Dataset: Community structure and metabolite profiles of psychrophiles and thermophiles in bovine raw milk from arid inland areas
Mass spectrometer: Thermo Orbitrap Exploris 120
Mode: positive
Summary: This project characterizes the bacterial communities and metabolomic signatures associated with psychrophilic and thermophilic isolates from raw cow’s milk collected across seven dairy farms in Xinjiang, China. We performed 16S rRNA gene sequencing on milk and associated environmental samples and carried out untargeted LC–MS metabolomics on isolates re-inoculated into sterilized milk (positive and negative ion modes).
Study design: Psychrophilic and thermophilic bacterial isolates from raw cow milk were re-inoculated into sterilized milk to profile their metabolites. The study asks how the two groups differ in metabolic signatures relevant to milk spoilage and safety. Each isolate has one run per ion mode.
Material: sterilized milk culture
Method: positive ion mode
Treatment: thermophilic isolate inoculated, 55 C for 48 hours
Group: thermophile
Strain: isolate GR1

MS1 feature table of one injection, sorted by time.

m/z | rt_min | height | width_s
968.1912 | 7.39 | 3.2e5 | 2
783.8099 | 7.39 | 3.1e5 | 10
817.9821 | 7.39 | 2.8e5 | 5
552.4333 | 7.39 | 2.1e5 | 5
895.7318 | 7.39 | 1.9e5 | 4
748.6142 | 7.39 | 1.8e5 | 1
377.3270 | 7.39 | 1.8e5 | 5
981.2820 | 7.39 | 1.6e5 | 2
488.3649 | 7.39 | 1.6e5 | 2
783.7464 | 7.39 | 3.6e5 | 4
687.5026 | 7.39 | 3.1e5 | 7
536.3580 | 7.39 | 2.5e5 | 4
844.2119 | 7.39 | 2.4e5 | 2
779.1485 | 7.39 | 2.2e5 | 2
797.0811 | 7.40 | 2.0e5 | 3
545.4031 | 7.40 | 1.6e5 | 3
674.4642 | 7.40 | 2.7e5 | 1
785.5507 | 7.40 | 2.3e5 | 3
880.7496 | 7.40 | 1.7e5 | 11
414.2921 | 7.41 | 3.2e5 | 9
100.5101 | 7.41 | 2.7e5 | 5
590.3973 | 7.41 | 2.1e5 | 3
163.9910 | 7.41 | 1.8e5 | 3
654.3339 | 7.41 | 3.5e5 | 2
659.2892 | 7.41 | 2.8e5 | 2
841.0025 | 7.41 | 2.3e5 | 5
576.5084 | 7.41 | 1.5e5 | 2
111.5219 | 7.42 | 2.9e5 | 5
968.4417 | 7.42 | 2.5e5 | 4
737.4403 | 7.42 | 2.4e5 | 14
158.1543 | 7.42 | 1.6e5 | 4
835.5265 | 7.42 | 1.6e5 | 3
621.7114 | 7.42 | 1.5e5 | 4
845.0058 | 7.42 | 2.4e5 | 3
480.5152 | 7.42 | 2.0e5 | 1
685.3605 | 7.42 | 1.9e5 | 3
623.9526 | 7.42 | 1.9e5 | 3
628.5006 | 7.42 | 1.9e5 | 4
797.5821 | 7.42 | 1.7e5 | 2
817.5827 | 7.43 | 3.6e5 | 2
782.8206 | 7.43 | 2.7e5 | 2
859.0268 | 7.43 | 2.4e5 | 1
816.3886 | 7.43 | 2.0e5 | 5
715.4291 | 7.43 | 2.0e5 | 5
853.9977 | 7.43 | 2.0e5 | 5
631.9501 | 7.43 | 1.9e5 | 3
956.6284 | 7.43 | 1.8e5 | 5
840.4079 | 7.43 | 3.2e5 | 8
856.4163 | 7.43 | 2.0e5 | 2
594.6845 | 7.43 | 1.7e5 | 4
596.5115 | 7.43 | 1.6e5 | 5
574.3185 | 7.44 | 2.6e5 | 1
929.1665 | 7.44 | 2.3e5 | 3
425.4924 | 7.44 | 2.1e5 | 7
770.5527 | 7.44 | 1.5e5 | 3
972.1997 | 7.45 | 2.8e5 | 12
432.3566 | 7.45 | 1.2e5 | 3
783.1567 | 7.45 | 2.4e5 | 7
752.5257 | 7.45 | 1.8e5 | 1
850.0251 | 7.45 | 2.9e5 | 7
782.1655 | 7.45 | 2.2e5 | 8
633.4553 | 7.45 | 1.5e5 | 2
680.5575 | 7.45 | 1.5e5 | 2
829.1894 | 7.46 | 2.8e5 | 3
103.0756 | 7.46 | 2.0e5 | 2
699.4858 | 7.46 | 1.6e5 | 3
443.2994 | 7.46 | 1.5e5 | 2
